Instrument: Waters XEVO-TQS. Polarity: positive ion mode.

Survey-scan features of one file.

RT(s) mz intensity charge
433 138.809 9.3e6 -
434 139.001 1.1e7 -
435 608.087 2.4e7 -
435 608.471 2.2e7 -
435 608.214 2.1e7 -
435 608.151 2.1e7 -
435 608.407 2.0e7 -
435 608.343 2.0e7 -
435 608.279 1.9e7 -
435 608.535 1.9e7 -
435 608.022 1.8e7 -
435 608.663 1.7e7 -
435 607.958 1.7e7 -
435 608.599 1.6e7 -
435 607.894 1.5e7 -
435 607.830 1.4e7 -
435 608.727 1.4e7 -
435 609.111 1.2e7 -
435 608.791 1.1e7 -
435 608.919 1.1e7 -
435 608.983 1.1e7 -
435 609.175 1.0e7 -
435 609.495 1.0e7 -
435 609.047 9.5e6 -
435 609.431 7.1e6 -
435 609.687 6.1e6 -
435 609.751 5.9e6 -
435 609.623 5.8e6 -
436 609.239 8.7e6 -
436 609.367 8.7e6 -
436 609.559 7.7e6 -
436 609.303 7.1e6 -
437 446.296 1.2e7 -
437 446.488 1.1e7 -
437 446.104 1.1e7 -
437 446.360 1.0e7 -
437 446.232 1.0e7 -
437 445.976 9.8e6 -
437 446.424 9.2e6 -
437 446.040 9.1e6 -
437 445.784 8.4e6 -
437 446.168 8.4e6 -
437 446.552 8.2e6 -
437 445.848 8.1e6 -
437 446.616 7.5e6 -
437 446.680 6.2e6 -
438 692.276 1.0e7 -
438 692.147 8.8e6 -
438 692.468 8.6e6 -
438 692.019 8.3e6 -
438 692.596 7.8e6 -
438 692.083 7.8e6 -
438 692.532 7.7e6 -
438 692.211 7.6e6 -
438 692.403 6.9e6 -
438 691.955 6.1e6 -
439 692.339 7.9e6 -
444 652.070 1.9e7 -
444 652.262 1.8e7 -
444 652.518 1.7e7 -
444 652.198 1.7e7 -
444 652.582 1.6e7 -
444 652.134 1.4e7 -
444 651.942 1.3e7 -
444 651.878 9.0e6 -
444 653.286 5.9e6 -
445 652.390 1.8e7 -
445 652.454 1.7e7 -
445 652.326 1.6e7 -
445 652.006 1.5e7 -
445 652.646 1.4e7 -
445 652.710 1.0e7 -
445 652.774 1.0e7 -
445 653.030 9.7e6 -
445 652.838 8.4e6 -
445 652.966 7.8e6 -
445 652.902 7.3e6 -
445 653.094 6.7e6 -
445 653.222 6.3e6 -
445 653.414 6.1e6 -
447 212.197 6.2e6 -
448 212.325 7.9e6 -
448 212.069 7.7e6 -
448 211.941 7.0e6 -
448 212.133 6.9e6 -
448 212.261 6.7e6 -
448 212.390 6.2e6 -
448 211.813 5.9e6 -
449 490.282 1.4e7 -
449 490.474 1.4e7 -
449 490.154 1.3e7 -
449 490.090 1.2e7 -
449 490.218 1.2e7 -
449 489.962 1.2e7 -
449 490.346 1.0e7 -
449 490.410 1.0e7 -
449 490.538 1.0e7 -
449 490.730 8.6e6 -
449 489.898 8.4e6 -
449 489.834 7.5e6 -
449 490.666 6.7e6 -
450 490.026 1.0e7 -
450 490.602 7.1e6 -
451 211.877 6.4e6 -
452 182.548 7.4e6 -
452 188.888 6.1e6 -
453 696.437 1.4e7 -
453 696.181 1.4e7 -
453 696.565 1.2e7 -
453 696.245 1.1e7 -
453 696.501 1.1e7 -
453 696.373 1.1e7 -
453 696.309 1.1e7 -
453 696.053 9.8e6 -
453 696.117 9.5e6 -
453 696.629 9.4e6 -
453 696.693 8.9e6 -
453 695.989 8.5e6 -
453 697.013 7.9e6 -
453 696.757 7.6e6 -
453 696.821 6.8e6 -
453 189.144 6.8e6 -
453 183.060 6.0e6 -
453 695.925 5.9e6 -
453 696.885 5.8e6 -
454 182.484 1.2e7 -
455 182.420 1.7e7 -
455 182.292 1.6e7 -
455 182.164 1.5e7 -
455 182.356 1.4e7 -
455 181.908 1.3e7 -
456 182.100 1.5e7 -
456 182.228 1.5e7 -
456 181.972 1.4e7 -
456 181.844 1.4e7 -
456 181.780 1.2e7 -
457 182.036 1.6e7 -
457 181.716 1.0e7 -
458 188.952 6.7e6 -
459 189.400 7.0e6 -
459 182.612 5.9e6 -
460 534.203 1.5e7 -
460 534.139 1.4e7 -
460 534.075 1.4e7 -
460 534.267 1.4e7 -
460 534.459 1.4e7 -
460 534.331 1.3e7 -
460 534.716 1.3e7 -
460 534.011 1.2e7 -
460 534.651 9.0e6 -
461 534.395 1.3e7 -
461 534.587 1.3e7 -
461 533.883 1.3e7 -
461 534.523 1.2e7 -
461 533.947 1.2e7 -
461 181.651 9.8e6 -
461 533.819 8.2e6 -
461 534.780 7.0e6 -
469 189.208 6.1e6 -
470 578.252 1.8e7 -
470 578.124 1.7e7 -
470 578.188 1.7e7 -
470 578.508 1.6e7 -
470 578.316 1.5e7 -
470 578.444 1.5e7 -
470 578.572 1.5e7 -
470 578.380 1.4e7 -
470 578.636 1.4e7 -
470 577.932 1.3e7 -
470 578.060 1.3e7 -
470 577.996 1.2e7 -
470 578.700 1.1e7 -
470 577.868 1.1e7 -
471 578.892 7.9e6 -
471 578.828 6.6e6 -
471 578.764 6.2e6 -
473 328.995 9.2e6 -
473 110.759 6.9e6 -
473 183.188 6.2e6 -
473 189.336 6.0e6 -
474 130.163 1.6e7 -
474 129.715 1.4e7 -
474 454.812 7.9e6 -
475 453.339 7.3e7 -
475 453.531 6.6e7 -
475 454.299 2.1e7 -
475 454.107 2.1e7 -
475 454.556 1.9e7 -
475 130.099 1.7e7 -
475 130.035 1.7e7 -
475 130.356 1.6e7 -
475 454.620 1.6e7 -
475 129.651 1.2e7 -
475 454.748 1.0e7 -
475 475.172 1.0e7 -
475 475.300 9.4e6 -
475 475.556 7.5e6 -
475 98.975 5.8e6 -
476 453.403 7.4e7 -
476 453.211 7.4e7 -
476 453.467 7.3e7 -
476 453.275 7.2e7 -
476 453.147 7.0e7 -
476 453.083 6.6e7 -
476 453.019 6.4e7 -
476 452.955 6.2e7 -
476 453.595 5.5e7 -
476 452.891 5.4e7 -
476 453.659 5.3e7 -
476 453.723 4.8e7 -
476 452.827 4.7e7 -
476 453.787 3.2e7 -
476 453.851 3.1e7 -
476 452.763 2.6e7 -
476 453.915 2.4e7 -
476 454.364 2.3e7 -
476 454.427 2.3e7 -
476 454.235 2.1e7 -
476 454.043 2.0e7 -
476 130.227 1.8e7 -
476 129.843 1.5e7 -
476 130.420 1.3e7 -
476 475.364 1.1e7 -
476 475.492 1.0e7 -
476 475.428 9.7e6 -
476 130.484 8.8e6 -
476 329.123 8.5e6 -
476 475.044 8.3e6 -
476 474.980 7.8e6 -
476 326.946 7.3e6 -
476 474.852 7.3e6 -
476 454.876 7.1e6 -
476 474.916 6.0e6 -
476 130.548 5.9e6 -
477 453.979 2.2e7 -
477 454.171 2.0e7 -
477 454.492 1.9e7 -
477 129.971 1.7e7 -
477 129.907 1.6e7 -
477 454.684 1.3e7 -
477 475.108 9.2e6 -
477 475.236 9.2e6 -
477 129.587 8.3e6 -
477 99.103 5.7e6 -
478 129.779 1.5e7 -
478 130.292 1.4e7 -
479 622.684 1.4e7 -
479 621.979 1.2e7 -
479 622.940 8.1e6 -
480 622.300 2.0e7 -
480 622.428 1.9e7 -
480 622.236 1.8e7 -
480 622.171 1.8e7 -
480 622.043 1.8e7 -
480 622.363 1.8e7 -
480 622.492 1.7e7 -
480 622.556 1.5e7 -
480 622.107 1.5e7 -
480 622.620 1.3e7 -
480 621.915 1.2e7 -
480 622.748 1.1e7 -
480 623.004 1.0e7 -
480 621.851 9.7e6 -
480 622.812 8.8e6 -
480 622.876 8.0e6 -
480 329.315 7.3e6 -
480 623.068 6.6e6 -
480 623.132 6.0e6 -
480 99.167 5.7e6 -
481 329.187 7.9e6 -
481 326.562 6.1e6 -
482 240.373 6.6e6 -
484 328.739 7.1e6 -
484 329.379 7.0e6 -
485 328.803 7.8e6 -
485 148.863 6.1e6 -
486 98.911 5.8e6 -
486 149.184 5.7e6 -
487 329.059 8.8e6 -
487 328.867 8.8e6 -
488 666.475 1.7e7 -
488 666.155 1.6e7 -
488 666.283 1.5e7 -
488 666.539 1.5e7 -
488 666.411 1.5e7 -
488 666.219 1.4e7 -
488 666.091 1.3e7 -
488 666.347 1.3e7 -
488 666.027 1.2e7 -
488 666.603 1.2e7 -
488 666.667 1.1e7 -
488 665.963 9.1e6 -
488 666.731 8.8e6 -
489 166.154 5.8e6 -
490 328.931 8.6e6 -
490 148.991 6.9e6 -
491 149.055 7.0e6 -
493 328.675 6.8e6 -
493 148.927 6.7e6 -
494 326.882 8.6e6 -
494 327.010 8.2e6 -
494 327.202 7.9e6 -
495 327.266 7.3e6 -
495 710.265 6.4e6 -
495 326.626 6.1e6 -
496 710.201 7.6e6 -
496 710.586 6.9e6 -
496 710.522 6.7e6 -
496 326.690 6.5e6 -
496 710.650 5.9e6 -
498 315.100 8.6e6 -
498 326.754 7.6e6 -
498 315.485 6.9e6 -
499 149.504 5.8e6 -
500 315.036 8.2e6 -
500 152.962 6.7e6 -
504 314.908 7.4e6 -
505 315.356 7.6e6 -
505 315.548 5.8e6 -
506 315.164 7.6e6 -
506 314.844 7.4e6 -
507 315.420 7.6e6 -
507 315.292 7.6e6 -
510 344.811 7.5e6 -
512 315.228 8.5e6 -
512 314.972 8.2e6 -
512 314.780 6.5e6 -
512 314.716 6.1e6 -
517 111.143 6.1e6 -
517 111.079 5.9e6 -
518 345.003 1.1e7 -
518 345.131 9.6e6 -
518 148.671 7.0e6 -
519 148.863 6.9e6 -
519 149.120 6.6e6 -
519 148.799 5.9e6 -
521 327.138 7.5e6 -
522 344.939 8.1e6 -
525 345.515 7.2e6 -
526 226.413 2.4e7 -
526 226.349 2.2e7 -
526 226.029 2.2e7 -
526 226.093 2.2e7 -
526 226.285 2.2e7 -
526 225.773 1.7e7 -
526 226.542 1.2e7 -
526 225.645 1.1e7 -
527 244.343 5.8e6 -
528 133.942 6.0e6 -
529 345.067 8.4e6 -
530 176.849 6.3e6 -
531 226.221 2.0e7 -
531 225.837 1.8e7 -
532 226.157 2.3e7 -
532 225.901 2.0e7 -
532 226.477 1.6e7 -
532 345.195 9.5e6 -
532 226.606 8.6e6 -
532 606.806 8.4e6 -
533 225.965 2.1e7 -
533 225.709 1.7e7 -
533 608.727 8.8e6 -
533 345.387 7.9e6 -
534 606.486 1.5e7 -
534 226.670 9.5e6 -
534 344.747 5.8e6 -
534 110.887 5.7e6 -
535 327.074 9.1e6 -
536 610.263 1.2e7 -
536 176.721 6.4e6 -
538 606.038 1.7e7 -
539 609.879 1.5e7 -
539 610.455 1.1e7 -
539 610.583 8.8e6 -
539 120.877 8.4e6 -
540 609.047 2.5e7 -
540 609.623 1.8e7 -
540 610.007 1.3e7 -
540 610.199 1.1e7 -
540 610.391 1.1e7 -
540 344.875 8.1e6 -
540 610.775 5.9e6 -
541 606.358 1.4e7 -
541 610.647 8.3e6 -
542 609.239 2.7e7 -
542 605.846 2.4e7 -
542 327.394 6.1e6 -
543 608.983 2.2e7 -
543 610.519 9.6e6 -
543 345.451 7.8e6 -
543 121.262 7.7e6 -
543 176.913 7.5e6 -
544 604.437 1.3e8 -
544 604.245 1.3e8 -
544 603.989 1.2e8 -
544 603.925 1.1e8 -
544 604.629 1.0e8 -
544 604.693 9.3e7 -
544 604.757 8.1e7 -
544 604.885 7.3e7 -
